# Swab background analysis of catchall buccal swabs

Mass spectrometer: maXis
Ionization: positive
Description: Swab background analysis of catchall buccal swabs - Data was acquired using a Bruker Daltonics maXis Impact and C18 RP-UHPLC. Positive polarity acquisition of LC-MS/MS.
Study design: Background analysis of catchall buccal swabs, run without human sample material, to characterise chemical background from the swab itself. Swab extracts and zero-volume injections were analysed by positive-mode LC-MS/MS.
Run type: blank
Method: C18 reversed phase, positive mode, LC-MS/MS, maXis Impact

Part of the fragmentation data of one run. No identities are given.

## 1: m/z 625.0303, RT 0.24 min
<peaks>
247.934 : 0.01
269.934 : 0.01
289.943 : 0.02
331.954 : 0.03
351.961 : 0.02
393.970 : 0.04
413.976 : 0.03
415.973 : 0.03
455.988 : 0.03
475.993 : 0.04
477.989 : 0.07
478.988 : 0.01
540.006 : 0.14
541.007 : 0.03
558.017 : 0.05
559.016 : 0.01
622.028 : 1.00
623.031 : 0.34
</peaks>

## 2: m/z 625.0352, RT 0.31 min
<peaks>
289.945 : 0.02
290.926 : 0.02
331.953 : 0.03
351.960 : 0.02
393.968 : 0.04
395.966 : 0.01
413.976 : 0.02
415.972 : 0.03
455.986 : 0.03
457.983 : 0.02
475.993 : 0.04
477.987 : 0.06
540.005 : 0.11
541.008 : 0.04
558.015 : 0.05
559.018 : 0.02
622.028 : 1.00
623.030 : 0.36
</peaks>

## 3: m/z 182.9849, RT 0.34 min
<peaks>
81.947 : 0.08
84.958 : 0.09
94.943 : 0.11
95.976 : 0.11
97.969 : 1.00
98.912 : 0.20
98.964 : 0.08
101.950 : 0.18
112.970 : 0.08
113.966 : 0.23
114.096 : 0.10
116.973 : 0.33
118.941 : 0.20
126.968 : 0.08
131.977 : 0.16
140.030 : 0.08
141.957 : 0.16
158.909 : 0.09
</peaks>

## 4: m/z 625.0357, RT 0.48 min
<peaks>
125.991 : 0.02
245.938 : 0.02
289.945 : 0.02
331.954 : 0.03
351.960 : 0.02
353.956 : 0.02
393.970 : 0.04
413.976 : 0.04
415.970 : 0.03
455.988 : 0.03
475.992 : 0.04
477.989 : 0.06
478.988 : 0.02
540.006 : 0.14
541.006 : 0.04
558.017 : 0.05
622.029 : 1.00
623.032 : 0.32
</peaks>

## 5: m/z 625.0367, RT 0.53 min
<peaks>
267.942 : 0.01
287.947 : 0.01
291.938 : 0.01
331.954 : 0.02
351.961 : 0.01
393.968 : 0.03
413.976 : 0.02
415.973 : 0.02
455.985 : 0.02
475.992 : 0.03
477.988 : 0.05
540.004 : 0.15
541.008 : 0.03
558.015 : 0.05
559.019 : 0.02
622.028 : 1.00
623.031 : 0.28
625.037 : 0.01
</peaks>

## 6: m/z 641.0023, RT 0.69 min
<peaks>
270.013 : 0.26
289.998 : 0.24
300.985 : 0.26
312.873 : 0.21
428.744 : 0.22
444.849 : 0.21
450.144 : 0.25
499.818 : 0.24
520.002 : 0.22
522.798 : 0.27
537.999 : 0.24
540.010 : 0.32
576.703 : 0.25
582.026 : 0.22
601.904 : 0.23
602.019 : 1.00
620.875 : 0.25
635.981 : 0.27
</peaks>

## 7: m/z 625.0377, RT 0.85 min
<peaks>
269.936 : 0.01
289.943 : 0.02
329.959 : 0.01
331.953 : 0.02
351.960 : 0.02
393.970 : 0.04
413.975 : 0.03
415.971 : 0.02
455.989 : 0.03
457.985 : 0.01
475.991 : 0.04
477.990 : 0.06
540.005 : 0.14
541.007 : 0.04
558.017 : 0.05
559.018 : 0.01
622.028 : 1.00
623.031 : 0.36
</peaks>

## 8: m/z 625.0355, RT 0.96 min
<peaks>
245.936 : 0.01
269.936 : 0.01
289.942 : 0.02
331.955 : 0.02
351.959 : 0.01
393.971 : 0.04
413.976 : 0.03
415.973 : 0.02
455.986 : 0.03
475.993 : 0.03
477.989 : 0.06
478.991 : 0.02
540.006 : 0.18
541.006 : 0.04
558.016 : 0.05
559.017 : 0.02
622.029 : 1.00
623.031 : 0.38
</peaks>

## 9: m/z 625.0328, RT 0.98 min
<peaks>
125.991 : 0.02
289.943 : 0.02
329.960 : 0.02
331.953 : 0.03
351.959 : 0.02
393.969 : 0.04
413.975 : 0.02
415.972 : 0.02
455.987 : 0.03
475.992 : 0.04
477.988 : 0.05
478.988 : 0.02
540.006 : 0.12
541.008 : 0.04
558.015 : 0.05
559.020 : 0.02
622.028 : 1.00
623.031 : 0.36
</peaks>

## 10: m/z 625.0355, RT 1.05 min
<peaks>
125.991 : 0.02
269.937 : 0.01
287.948 : 0.01
289.944 : 0.02
329.958 : 0.01
331.953 : 0.03
351.959 : 0.02
393.970 : 0.05
413.976 : 0.03
415.972 : 0.03
455.985 : 0.04
475.993 : 0.03
477.988 : 0.06
540.005 : 0.16
541.009 : 0.04
558.016 : 0.05
622.029 : 1.00
623.031 : 0.35
</peaks>

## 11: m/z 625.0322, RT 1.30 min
<peaks>
125.992 : 0.02
287.946 : 0.02
289.943 : 0.01
331.953 : 0.03
351.959 : 0.02
393.972 : 0.04
413.977 : 0.03
415.972 : 0.03
455.986 : 0.03
475.992 : 0.03
477.990 : 0.06
478.989 : 0.01
540.005 : 0.13
541.007 : 0.03
558.016 : 0.04
559.017 : 0.02
622.028 : 1.00
623.031 : 0.31
</peaks>

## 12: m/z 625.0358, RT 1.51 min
<peaks>
269.939 : 0.02
274.933 : 0.01
289.942 : 0.02
291.940 : 0.01
331.954 : 0.03
351.959 : 0.02
393.970 : 0.04
413.976 : 0.03
415.971 : 0.03
455.986 : 0.03
475.993 : 0.04
477.989 : 0.05
478.990 : 0.02
540.005 : 0.12
541.008 : 0.04
558.016 : 0.05
622.028 : 1.00
623.031 : 0.31
</peaks>

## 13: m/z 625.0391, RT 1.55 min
<peaks>
289.945 : 0.02
331.954 : 0.02
351.959 : 0.02
353.957 : 0.01
393.970 : 0.04
413.978 : 0.03
415.973 : 0.03
455.988 : 0.03
457.983 : 0.01
475.993 : 0.04
477.988 : 0.05
478.986 : 0.02
540.006 : 0.13
541.009 : 0.05
558.017 : 0.05
559.022 : 0.02
622.028 : 1.00
623.030 : 0.35
</peaks>

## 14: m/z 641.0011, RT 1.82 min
<peaks>
254.781 : 0.41
322.900 : 0.38
417.920 : 0.43
439.768 : 0.36
456.009 : 0.52
458.998 : 0.42
464.737 : 0.38
486.730 : 0.41
516.992 : 0.41
517.737 : 0.40
517.999 : 0.44
522.775 : 0.47
526.746 : 0.41
532.966 : 0.51
562.021 : 0.38
571.804 : 0.42
602.023 : 1.00
622.025 : 0.60
</peaks>

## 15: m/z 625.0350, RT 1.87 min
<peaks>
269.936 : 0.01
287.947 : 0.02
289.942 : 0.02
329.958 : 0.02
331.954 : 0.03
333.948 : 0.02
351.959 : 0.02
393.969 : 0.04
413.976 : 0.03
415.971 : 0.02
455.988 : 0.04
475.993 : 0.04
477.987 : 0.06
540.005 : 0.16
541.007 : 0.04
558.015 : 0.05
622.028 : 1.00
623.030 : 0.33
</peaks>

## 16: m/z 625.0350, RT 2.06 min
<peaks>
269.937 : 0.02
287.946 : 0.01
289.942 : 0.02
331.953 : 0.03
351.959 : 0.02
393.970 : 0.04
413.976 : 0.03
415.972 : 0.03
455.986 : 0.03
475.993 : 0.03
477.988 : 0.05
478.992 : 0.01
540.005 : 0.15
541.007 : 0.05
558.017 : 0.04
559.019 : 0.01
622.029 : 1.00
623.030 : 0.37
</peaks>

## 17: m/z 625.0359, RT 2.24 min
<peaks>
125.990 : 0.01
289.944 : 0.02
329.957 : 0.01
331.954 : 0.02
351.960 : 0.02
393.971 : 0.03
413.976 : 0.02
415.970 : 0.03
455.987 : 0.03
475.991 : 0.03
477.988 : 0.06
478.990 : 0.01
540.005 : 0.12
541.007 : 0.04
558.015 : 0.05
559.018 : 0.01
622.029 : 1.00
623.032 : 0.32
</peaks>

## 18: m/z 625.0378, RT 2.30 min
<peaks>
287.948 : 0.01
289.943 : 0.02
290.927 : 0.01
331.954 : 0.02
351.959 : 0.02
393.970 : 0.04
413.976 : 0.02
415.972 : 0.02
455.986 : 0.03
475.992 : 0.04
476.991 : 0.02
477.990 : 0.06
478.991 : 0.02
540.004 : 0.15
541.008 : 0.04
558.014 : 0.05
622.029 : 1.00
623.030 : 0.37
</peaks>

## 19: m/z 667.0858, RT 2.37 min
<peaks>
103.007 : 0.02
149.007 : 0.03
224.944 : 0.02
341.238 : 0.03
427.477 : 0.02
432.978 : 0.02
440.140 : 0.04
455.981 : 0.02
472.990 : 0.02
477.986 : 0.06
489.348 : 0.03
497.017 : 0.02
540.012 : 0.13
541.012 : 0.02
621.534 : 0.02
622.027 : 1.00
623.031 : 0.12
624.032 : 0.04
</peaks>

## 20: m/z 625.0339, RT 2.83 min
<peaks>
289.943 : 0.01
331.952 : 0.02
349.962 : 0.01
351.961 : 0.01
393.970 : 0.03
413.975 : 0.01
415.972 : 0.02
455.988 : 0.03
457.984 : 0.01
475.992 : 0.04
476.998 : 0.01
477.988 : 0.04
540.006 : 0.13
541.010 : 0.03
558.015 : 0.05
559.019 : 0.02
622.028 : 1.00
623.031 : 0.35
</peaks>

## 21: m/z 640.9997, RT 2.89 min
<peaks>
131.981 : 0.41
172.095 : 0.29
210.013 : 0.26
303.186 : 0.31
421.798 : 0.28
438.747 : 0.30
476.455 : 0.27
481.323 : 0.27
486.199 : 0.27
490.249 : 0.30
497.846 : 0.27
507.304 : 0.35
527.157 : 0.37
542.005 : 0.35
555.066 : 0.29
582.010 : 0.43
599.974 : 0.28
602.027 : 1.00
</peaks>

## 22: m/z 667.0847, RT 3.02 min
<peaks>
172.095 : 0.06
290.977 : 0.05
393.973 : 0.04
415.974 : 0.04
435.987 : 0.04
455.988 : 0.04
477.985 : 0.05
524.787 : 0.05
540.005 : 0.16
541.017 : 0.05
542.028 : 0.04
558.005 : 0.04
566.767 : 0.04
602.011 : 0.06
622.027 : 1.00
623.030 : 0.23
624.026 : 0.06
655.344 : 0.04
</peaks>

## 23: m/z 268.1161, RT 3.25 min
<peaks>
87.045 : 0.34
88.044 : 0.08
88.952 : 0.08
97.967 : 0.08
101.060 : 1.00
101.949 : 0.08
102.061 : 0.18
103.066 : 0.09
147.079 : 0.08
158.928 : 0.08
172.095 : 0.33
183.087 : 0.08
186.112 : 0.42
187.115 : 0.14
189.986 : 0.10
206.944 : 0.08
236.999 : 0.08
256.941 : 0.07
</peaks>

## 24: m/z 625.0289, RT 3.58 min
<peaks>
267.943 : 0.01
274.933 : 0.01
289.944 : 0.02
331.954 : 0.04
351.959 : 0.01
393.971 : 0.04
413.977 : 0.02
415.972 : 0.02
455.985 : 0.03
457.984 : 0.01
475.991 : 0.03
477.987 : 0.06
540.004 : 0.11
541.006 : 0.03
558.015 : 0.04
559.015 : 0.01
622.028 : 1.00
623.031 : 0.30
</peaks>

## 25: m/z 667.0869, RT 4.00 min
<peaks>
172.098 : 0.05
248.989 : 0.03
260.960 : 0.03
285.173 : 0.03
330.006 : 0.03
457.983 : 0.04
475.990 : 0.04
477.985 : 0.05
479.019 : 0.04
540.001 : 0.10
541.011 : 0.05
558.024 : 0.06
563.242 : 0.03
621.068 : 0.04
621.813 : 0.04
622.027 : 1.00
623.033 : 0.21
624.035 : 0.05
</peaks>

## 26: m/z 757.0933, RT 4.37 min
<peaks>
107.967 : 0.17
117.074 : 0.13
136.075 : 0.19
172.100 : 0.12
173.082 : 0.14
174.099 : 0.14
203.076 : 0.16
211.040 : 0.12
221.039 : 0.11
418.965 : 0.11
489.796 : 0.11
526.952 : 0.14
637.928 : 0.12
643.887 : 0.11
644.011 : 1.00
645.012 : 0.23
646.002 : 0.15
664.855 : 0.12
</peaks>

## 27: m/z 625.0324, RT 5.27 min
<peaks>
125.994 : 0.02
269.937 : 0.02
289.943 : 0.02
331.953 : 0.02
351.961 : 0.02
393.972 : 0.04
413.977 : 0.02
415.972 : 0.04
455.989 : 0.03
475.991 : 0.05
476.996 : 0.01
477.988 : 0.07
540.006 : 0.14
541.010 : 0.04
558.015 : 0.05
559.015 : 0.01
622.028 : 1.00
623.031 : 0.37
</peaks>

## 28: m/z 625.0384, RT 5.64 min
<peaks>
287.949 : 0.02
289.943 : 0.02
331.953 : 0.02
351.960 : 0.02
353.954 : 0.02
393.968 : 0.05
413.973 : 0.02
414.963 : 0.01
415.970 : 0.02
455.988 : 0.03
475.990 : 0.04
477.988 : 0.06
478.991 : 0.02
540.006 : 0.14
541.007 : 0.04
558.015 : 0.06
622.028 : 1.00
623.031 : 0.34
</peaks>

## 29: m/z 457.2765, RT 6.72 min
<peaks>
60.061 : 0.08
86.061 : 0.08
107.961 : 0.08
139.086 : 0.07
160.083 : 0.07
172.095 : 0.25
187.994 : 0.07
199.064 : 0.07
233.917 : 0.08
255.102 : 0.07
303.949 : 0.08
323.197 : 0.07
324.997 : 0.07
371.980 : 0.07
387.175 : 0.07
400.793 : 0.09
455.177 : 0.13
457.277 : 1.00
</peaks>

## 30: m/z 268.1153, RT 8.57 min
<peaks>
87.044 : 0.46
98.986 : 0.13
101.060 : 1.00
102.065 : 0.12
103.064 : 0.11
112.073 : 0.28
119.037 : 0.11
156.894 : 0.10
166.069 : 0.11
167.075 : 0.09
172.076 : 0.09
172.097 : 0.31
186.113 : 0.65
187.113 : 0.14
189.074 : 0.12
213.061 : 0.10
242.097 : 0.12
253.112 : 0.09
</peaks>

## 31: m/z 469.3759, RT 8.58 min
<peaks>
87.045 : 0.11
128.947 : 0.09
142.051 : 0.08
165.107 : 0.09
172.094 : 0.24
186.111 : 0.11
194.081 : 0.09
207.136 : 0.09
212.084 : 0.08
240.072 : 0.08
248.925 : 0.09
279.228 : 0.09
287.173 : 0.42
288.180 : 0.11
427.258 : 0.09
466.532 : 0.12
467.537 : 0.29
469.377 : 1.00
</peaks>

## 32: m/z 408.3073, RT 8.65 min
<peaks>
94.026 : 0.18
108.040 : 0.16
122.055 : 0.10
136.073 : 0.07
137.078 : 0.08
150.088 : 0.14
151.097 : 0.08
164.105 : 0.07
178.121 : 0.33
192.133 : 0.16
206.151 : 0.37
207.160 : 0.04
220.164 : 0.06
221.173 : 0.16
248.164 : 0.12
250.177 : 1.00
251.181 : 0.10
266.173 : 0.11
</peaks>

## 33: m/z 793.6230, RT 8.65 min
<peaks>
146.095 : 0.06
150.088 : 0.10
164.104 : 0.07
168.106 : 0.07
178.120 : 0.12
190.119 : 0.07
192.134 : 0.08
206.151 : 0.16
220.167 : 0.07
221.174 : 1.00
222.178 : 0.16
248.162 : 0.10
250.178 : 0.90
251.179 : 0.18
266.173 : 0.34
267.175 : 0.06
362.301 : 0.09
408.305 : 0.13
</peaks>

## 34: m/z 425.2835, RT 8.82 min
<peaks>
101.059 : 0.11
105.071 : 0.13
107.967 : 0.12
130.995 : 0.11
132.056 : 0.12
148.109 : 0.10
172.096 : 0.18
189.122 : 0.11
198.973 : 0.11
209.080 : 0.10
216.068 : 0.11
225.092 : 0.14
248.088 : 0.11
251.034 : 0.11
255.069 : 0.11
355.223 : 0.11
379.296 : 0.10
425.285 : 1.00
</peaks>

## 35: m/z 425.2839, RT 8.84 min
<peaks>
87.039 : 0.08
90.980 : 0.10
121.069 : 0.09
154.986 : 0.09
164.928 : 0.08
172.098 : 0.08
201.015 : 0.07
215.899 : 0.08
243.295 : 0.10
255.142 : 0.09
269.079 : 0.08
309.155 : 0.09
331.208 : 0.08
383.154 : 0.09
396.140 : 0.08
407.313 : 0.08
423.337 : 0.08
425.285 : 1.00
</peaks>

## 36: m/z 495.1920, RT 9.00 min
<peaks>
87.054 : 0.13
133.088 : 0.11
155.933 : 0.11
164.930 : 0.11
172.097 : 0.15
184.889 : 0.16
186.117 : 0.12
203.772 : 0.12
207.024 : 0.11
212.086 : 0.11
230.922 : 0.11
240.090 : 0.11
254.098 : 0.12
281.981 : 0.12
355.137 : 0.12
367.279 : 0.11
492.318 : 0.12
495.191 : 1.00
</peaks>

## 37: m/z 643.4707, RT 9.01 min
<peaks>
80.055 : 0.14
87.060 : 0.12
101.061 : 0.13
102.069 : 0.26
117.091 : 0.19
124.080 : 0.27
146.092 : 0.30
149.096 : 0.12
177.108 : 0.20
190.118 : 0.31
193.006 : 0.14
193.110 : 0.18
260.143 : 0.15
283.151 : 0.13
319.226 : 0.11
497.307 : 0.12
505.328 : 0.14
643.470 : 1.00
</peaks>

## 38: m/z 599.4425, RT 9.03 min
<peaks>
101.061 : 0.06
124.078 : 0.05
135.045 : 0.05
146.089 : 0.08
149.084 : 0.06
172.095 : 0.05
174.080 : 0.05
175.133 : 0.05
186.112 : 0.06
190.946 : 0.05
199.082 : 0.05
281.251 : 0.05
291.224 : 0.05
321.241 : 0.05
329.239 : 0.05
371.097 : 0.05
380.241 : 0.05
599.445 : 1.00
</peaks>

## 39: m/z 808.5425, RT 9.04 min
<peaks>
80.054 : 0.27
102.067 : 0.93
115.074 : 0.37
117.091 : 0.46
124.082 : 1.00
133.087 : 0.37
146.095 : 0.85
168.105 : 0.48
175.129 : 0.37
177.112 : 0.30
183.107 : 0.31
190.118 : 0.45
208.117 : 0.27
212.132 : 0.33
467.303 : 0.29
496.333 : 0.35
524.338 : 0.26
525.345 : 0.36
</peaks>

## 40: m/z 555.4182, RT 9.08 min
<peaks>
46.028 : 0.06
87.062 : 0.07
93.071 : 0.07
109.079 : 0.06
137.130 : 0.05
166.086 : 0.06
172.098 : 0.07
184.888 : 0.10
195.003 : 0.07
221.006 : 0.08
225.112 : 0.06
250.181 : 0.06
270.221 : 0.06
301.215 : 0.06
327.228 : 0.06
330.069 : 0.05
439.274 : 0.05
555.417 : 1.00
</peaks>

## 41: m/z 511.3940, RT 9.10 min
<peaks>
101.061 : 0.10
107.051 : 0.04
109.030 : 0.03
124.085 : 0.04
184.890 : 0.04
186.113 : 0.07
194.087 : 0.03
200.102 : 0.04
203.083 : 0.04
254.095 : 0.10
282.132 : 0.04
287.183 : 0.05
297.116 : 0.03
319.251 : 0.04
336.314 : 0.03
469.378 : 0.08
470.383 : 0.04
511.392 : 1.00
</peaks>

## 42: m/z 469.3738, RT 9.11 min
<peaks>
125.066 : 0.08
142.936 : 0.08
182.900 : 0.12
194.085 : 0.07
215.093 : 0.08
227.127 : 0.07
248.059 : 0.08
254.099 : 0.20
255.101 : 0.07
268.111 : 0.10
285.817 : 0.07
287.175 : 0.18
412.320 : 0.08
414.171 : 0.07
429.227 : 0.07
466.535 : 0.12
467.367 : 1.00
469.374 : 0.21
</peaks>

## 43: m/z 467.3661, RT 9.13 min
<peaks>
89.058 : 0.04
114.096 : 0.05
155.075 : 0.05
172.093 : 0.09
191.028 : 0.04
240.077 : 0.04
242.220 : 0.06
243.202 : 0.04
246.031 : 0.04
273.272 : 0.04
301.056 : 0.04
307.179 : 0.04
309.172 : 0.06
369.803 : 0.05
373.267 : 0.04
377.393 : 0.04
408.148 : 0.04
467.368 : 1.00
</peaks>

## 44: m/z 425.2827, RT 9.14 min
<peaks>
82.065 : 0.12
113.134 : 0.08
143.152 : 0.07
159.039 : 0.10
172.099 : 0.14
175.096 : 0.08
184.886 : 0.09
194.087 : 0.08
195.080 : 0.09
235.210 : 0.08
258.146 : 0.09
261.887 : 0.07
281.164 : 0.08
305.210 : 0.07
359.213 : 0.08
423.235 : 0.08
423.343 : 0.79
425.283 : 1.00
</peaks>

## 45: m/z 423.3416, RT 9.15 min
<peaks>
97.066 : 0.09
131.086 : 0.06
146.981 : 0.08
153.017 : 0.07
167.038 : 0.13
171.138 : 0.07
172.095 : 0.10
193.064 : 0.07
194.079 : 0.08
222.178 : 0.07
233.898 : 0.06
241.150 : 0.08
254.098 : 0.12
288.928 : 0.07
309.144 : 0.07
313.180 : 0.07
314.311 : 0.07
423.343 : 1.00
</peaks>

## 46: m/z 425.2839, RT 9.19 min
<peaks>
80.949 : 0.12
87.043 : 0.11
124.935 : 0.20
146.912 : 0.10
149.047 : 0.09
156.990 : 0.10
169.064 : 0.11
172.073 : 0.13
189.011 : 0.14
243.096 : 0.13
272.941 : 0.10
281.131 : 0.10
288.148 : 0.12
324.333 : 0.10
343.181 : 0.10
405.202 : 0.10
423.340 : 0.24
425.281 : 1.00
</peaks>

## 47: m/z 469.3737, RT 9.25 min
<peaks>
94.065 : 0.10
101.063 : 0.10
104.969 : 0.10
136.073 : 0.09
149.132 : 0.09
163.081 : 0.15
163.109 : 0.09
172.096 : 0.12
184.882 : 0.15
254.103 : 0.17
271.245 : 0.11
287.171 : 0.23
288.169 : 0.14
337.004 : 0.10
429.166 : 0.16
431.178 : 0.10
467.365 : 0.22
469.374 : 1.00
</peaks>

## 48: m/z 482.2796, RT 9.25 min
<peaks>
77.037 : 0.12
105.070 : 1.00
106.072 : 0.16
172.095 : 0.29
194.094 : 0.10
254.095 : 0.25
272.133 : 0.11
284.140 : 0.24
285.146 : 0.19
298.173 : 0.11
300.164 : 0.15
362.189 : 0.41
377.216 : 0.23
378.218 : 0.32
379.218 : 0.16
466.245 : 0.14
480.539 : 0.14
482.278 : 0.12
</peaks>

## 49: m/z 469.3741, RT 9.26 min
<peaks>
104.975 : 0.12
109.097 : 0.13
172.097 : 0.18
175.109 : 0.11
177.130 : 0.12
184.890 : 0.26
278.145 : 0.12
287.171 : 0.23
288.172 : 0.18
302.054 : 0.11
317.208 : 0.14
343.197 : 0.12
381.319 : 0.11
426.784 : 0.11
430.184 : 0.11
467.368 : 0.19
467.530 : 0.13
469.371 : 1.00
</peaks>

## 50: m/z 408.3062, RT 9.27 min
<peaks>
94.026 : 0.25
108.045 : 0.27
111.069 : 0.23
129.089 : 0.19
136.074 : 0.33
154.124 : 0.20
173.131 : 0.19
178.120 : 0.24
189.137 : 0.18
192.138 : 0.29
214.254 : 0.24
220.079 : 0.17
242.285 : 0.34
250.176 : 1.00
251.177 : 0.22
285.192 : 0.22
294.172 : 0.19
318.143 : 0.23
</peaks>

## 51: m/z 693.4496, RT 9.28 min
<peaks>
102.067 : 0.15
117.091 : 0.17
124.080 : 0.25
133.083 : 0.13
144.075 : 0.09
146.093 : 0.31
168.108 : 0.18
177.115 : 0.20
186.123 : 0.09
190.119 : 0.18
208.118 : 0.08
212.133 : 0.08
243.151 : 0.09
505.343 : 0.17
506.340 : 0.09
525.854 : 0.13
691.446 : 0.10
693.448 : 1.00
</peaks>

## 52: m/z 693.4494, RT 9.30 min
<peaks>
102.067 : 0.91
117.087 : 0.40
124.080 : 1.00
131.089 : 0.33
144.075 : 0.34
146.094 : 0.90
168.105 : 0.90
175.130 : 0.55
177.111 : 0.60
190.119 : 0.84
193.111 : 0.58
487.311 : 0.34
505.341 : 0.33
554.867 : 0.33
563.369 : 0.36
583.884 : 0.33
612.403 : 0.39
693.443 : 0.64
</peaks>

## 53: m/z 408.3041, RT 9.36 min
<peaks>
99.897 : 0.33
150.090 : 0.53
158.982 : 0.38
164.106 : 0.33
177.043 : 0.31
178.120 : 0.57
186.107 : 0.49
214.255 : 0.76
215.122 : 0.33
221.179 : 0.35
225.124 : 0.32
242.277 : 0.31
250.176 : 1.00
253.022 : 0.32
260.162 : 0.35
344.155 : 0.34
346.197 : 0.33
406.294 : 0.49
</peaks>

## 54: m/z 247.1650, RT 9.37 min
<peaks>
79.057 : 0.03
83.062 : 0.06
87.043 : 0.04
93.063 : 0.03
105.036 : 0.03
107.059 : 0.10
124.056 : 0.03
124.086 : 1.00
125.089 : 0.07
130.087 : 0.05
145.104 : 0.03
148.086 : 0.27
149.090 : 0.04
165.001 : 0.03
165.111 : 0.10
166.104 : 0.03
189.115 : 0.05
202.104 : 0.03
</peaks>

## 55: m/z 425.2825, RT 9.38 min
<peaks>
87.041 : 0.09
106.067 : 0.08
128.996 : 0.07
164.122 : 0.08
172.099 : 0.19
173.101 : 0.07
191.132 : 0.07
205.011 : 0.07
215.046 : 0.07
254.095 : 0.07
257.124 : 0.08
295.155 : 0.07
305.185 : 0.08
312.055 : 0.07
341.218 : 0.07
378.254 : 0.07
423.265 : 0.08
425.284 : 1.00
</peaks>

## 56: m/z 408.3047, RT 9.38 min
<peaks>
94.026 : 0.74
124.091 : 0.71
126.963 : 0.50
136.078 : 0.61
158.083 : 0.45
172.093 : 0.68
178.115 : 0.42
185.101 : 0.54
204.110 : 0.47
205.125 : 0.46
206.152 : 0.48
214.252 : 0.76
217.165 : 0.42
240.085 : 0.46
241.101 : 0.45
242.285 : 0.82
243.291 : 0.46
250.176 : 1.00
</peaks>

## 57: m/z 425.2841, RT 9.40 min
<peaks>
123.112 : 0.10
139.111 : 0.09
155.006 : 0.08
172.103 : 0.18
173.013 : 0.08
184.886 : 0.08
185.011 : 0.08
186.115 : 0.11
186.977 : 0.08
201.003 : 0.10
272.120 : 0.09
305.185 : 0.11
311.171 : 0.09
342.137 : 0.09
343.214 : 0.08
355.121 : 0.09
423.335 : 0.14
425.283 : 1.00
</peaks>

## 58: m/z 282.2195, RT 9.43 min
<peaks>
94.067 : 0.28
101.059 : 0.32
101.079 : 0.15
106.027 : 0.12
113.960 : 0.19
134.096 : 0.96
138.049 : 0.12
182.070 : 0.16
186.112 : 0.26
200.867 : 0.16
208.883 : 0.19
210.887 : 0.18
211.133 : 0.29
213.889 : 0.16
218.868 : 0.18
230.886 : 0.12
236.877 : 0.13
282.221 : 1.00
</peaks>

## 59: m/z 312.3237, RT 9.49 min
<peaks>
102.089 : 0.11
107.090 : 0.10
138.135 : 0.09
139.067 : 0.10
148.084 : 0.12
156.097 : 0.11
166.091 : 0.10
172.098 : 0.12
192.109 : 0.09
199.096 : 0.12
201.133 : 0.11
205.074 : 0.13
226.867 : 0.13
229.115 : 0.09
231.880 : 0.10
270.129 : 0.13
310.162 : 0.11
312.323 : 1.00
</peaks>

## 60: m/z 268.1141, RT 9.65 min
<peaks>
49.944 : 0.08
87.044 : 0.34
87.060 : 0.10
88.049 : 0.08
91.956 : 0.10
101.060 : 1.00
102.063 : 0.17
119.067 : 0.13
126.091 : 0.12
145.079 : 0.10
172.096 : 0.32
186.112 : 0.85
189.108 : 0.11
229.136 : 0.10
235.113 : 0.08
238.157 : 0.11
240.096 : 0.10
252.115 : 0.08
</peaks>

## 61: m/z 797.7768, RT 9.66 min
<peaks>
102.067 : 0.44
109.077 : 0.41
117.092 : 0.45
124.081 : 1.00
146.093 : 0.75
177.110 : 0.43
183.102 : 0.44
186.118 : 0.41
190.121 : 0.38
207.787 : 0.48
438.280 : 0.40
439.290 : 0.50
496.322 : 0.36
496.817 : 0.39
525.346 : 0.51
641.436 : 0.42
737.491 : 0.36
795.540 : 0.37
</peaks>

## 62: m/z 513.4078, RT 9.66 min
<peaks>
102.063 : 0.04
126.070 : 0.04
145.064 : 0.05
161.067 : 0.04
172.110 : 0.04
186.110 : 0.07
187.108 : 0.04
193.009 : 0.04
202.059 : 0.04
205.194 : 0.04
241.119 : 0.05
268.117 : 0.11
337.811 : 0.04
339.172 : 0.04
424.418 : 0.04
509.246 : 0.04
511.393 : 0.08
513.408 : 1.00
</peaks>

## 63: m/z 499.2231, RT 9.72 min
<peaks>
87.043 : 0.19
95.090 : 0.13
101.057 : 0.19
114.088 : 0.11
172.096 : 1.00
182.108 : 0.12
184.887 : 0.17
186.112 : 0.91
194.079 : 0.23
195.125 : 0.11
237.031 : 0.11
248.109 : 0.12
254.096 : 0.18
268.116 : 0.58
269.116 : 0.23
285.812 : 0.12
314.106 : 0.11
386.805 : 0.13
</peaks>

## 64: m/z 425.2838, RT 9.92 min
<peaks>
87.045 : 0.12
153.069 : 0.06
155.026 : 0.07
172.096 : 0.16
181.103 : 0.06
189.125 : 0.06
210.009 : 0.08
210.124 : 0.07
226.118 : 0.06
238.217 : 0.07
249.031 : 0.07
272.178 : 0.07
279.097 : 0.06
347.159 : 0.06
356.193 : 0.06
366.244 : 0.06
423.335 : 0.07
425.283 : 1.00
</peaks>

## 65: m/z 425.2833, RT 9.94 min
<peaks>
87.045 : 0.08
101.063 : 0.08
106.074 : 0.11
125.086 : 0.09
127.110 : 0.09
130.087 : 0.08
161.014 : 0.11
167.056 : 0.10
168.029 : 0.09
172.097 : 0.20
173.098 : 0.10
225.124 : 0.08
254.099 : 0.13
299.161 : 0.08
350.181 : 0.08
408.264 : 0.09
423.278 : 0.11
425.284 : 1.00
</peaks>

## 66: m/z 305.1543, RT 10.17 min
<peaks>
80.951 : 0.08
86.096 : 0.09
104.051 : 0.11
107.048 : 0.07
116.966 : 0.09
121.067 : 0.08
166.060 : 0.11
197.082 : 0.07
201.127 : 0.09
203.144 : 0.07
204.170 : 0.07
210.101 : 0.11
262.096 : 0.10
276.208 : 0.08
281.981 : 0.11
302.980 : 0.07
303.146 : 0.13
305.155 : 1.00
</peaks>

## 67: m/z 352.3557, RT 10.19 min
<peaks>
86.096 : 0.16
87.045 : 0.12
124.085 : 0.19
127.079 : 0.12
145.102 : 0.12
156.142 : 0.09
162.075 : 0.09
167.079 : 0.12
172.095 : 0.12
180.106 : 0.09
185.090 : 0.10
241.088 : 0.11
250.177 : 0.09
256.185 : 0.11
272.146 : 0.09
290.830 : 0.10
350.099 : 0.09
352.355 : 1.00
</peaks>

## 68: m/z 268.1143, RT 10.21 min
<peaks>
87.045 : 0.46
91.052 : 0.08
98.987 : 0.13
101.059 : 1.00
102.061 : 0.09
103.064 : 0.09
112.076 : 0.11
116.107 : 0.08
121.104 : 0.11
126.091 : 0.17
134.099 : 0.09
148.097 : 0.10
172.096 : 0.40
186.112 : 0.77
197.068 : 0.10
197.099 : 0.10
220.896 : 0.09
229.142 : 0.08
</peaks>

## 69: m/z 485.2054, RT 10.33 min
<peaks>
87.046 : 0.15
110.061 : 0.12
133.086 : 0.12
154.984 : 0.09
155.083 : 0.11
172.097 : 1.00
185.128 : 0.09
186.110 : 0.19
194.117 : 0.10
206.020 : 0.18
224.114 : 0.11
228.120 : 0.09
254.097 : 0.57
255.104 : 0.12
266.842 : 0.10
276.106 : 0.09
319.193 : 0.13
465.377 : 0.10
</peaks>

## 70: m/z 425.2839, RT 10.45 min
<peaks>
60.079 : 0.07
81.069 : 0.06
87.054 : 0.08
102.050 : 0.06
150.056 : 0.06
172.096 : 0.26
172.170 : 0.08
172.919 : 0.07
173.103 : 0.13
187.124 : 0.08
190.896 : 0.06
199.077 : 0.07
252.131 : 0.06
255.103 : 0.10
268.117 : 0.06
299.189 : 0.06
423.378 : 0.06
425.283 : 1.00
</peaks>

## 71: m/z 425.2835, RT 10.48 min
<peaks>
124.094 : 0.06
147.051 : 0.06
164.157 : 0.07
168.078 : 0.06
172.097 : 0.07
173.098 : 0.06
174.113 : 0.06
182.048 : 0.06
192.082 : 0.06
194.093 : 0.08
225.035 : 0.06
226.244 : 0.09
231.133 : 0.06
254.095 : 0.07
367.200 : 0.07
380.171 : 0.06
423.337 : 0.06
425.283 : 1.00
</peaks>

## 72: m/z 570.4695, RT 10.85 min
<peaks>
124.087 : 1.00
125.092 : 0.08
165.088 : 0.07
169.105 : 0.09
172.095 : 0.10
242.950 : 0.10
250.111 : 0.06
255.050 : 0.06
283.100 : 0.07
287.061 : 0.08
288.150 : 0.08
317.165 : 0.06
355.057 : 0.10
389.119 : 0.07
510.979 : 0.08
526.346 : 0.07
567.237 : 0.06
568.319 : 0.07
</peaks>

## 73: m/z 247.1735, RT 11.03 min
<peaks>
83.063 : 0.03
107.064 : 0.08
124.091 : 1.00
125.093 : 0.11
126.095 : 0.02
148.091 : 0.29
149.093 : 0.05
165.118 : 0.05
189.118 : 0.03
</peaks>
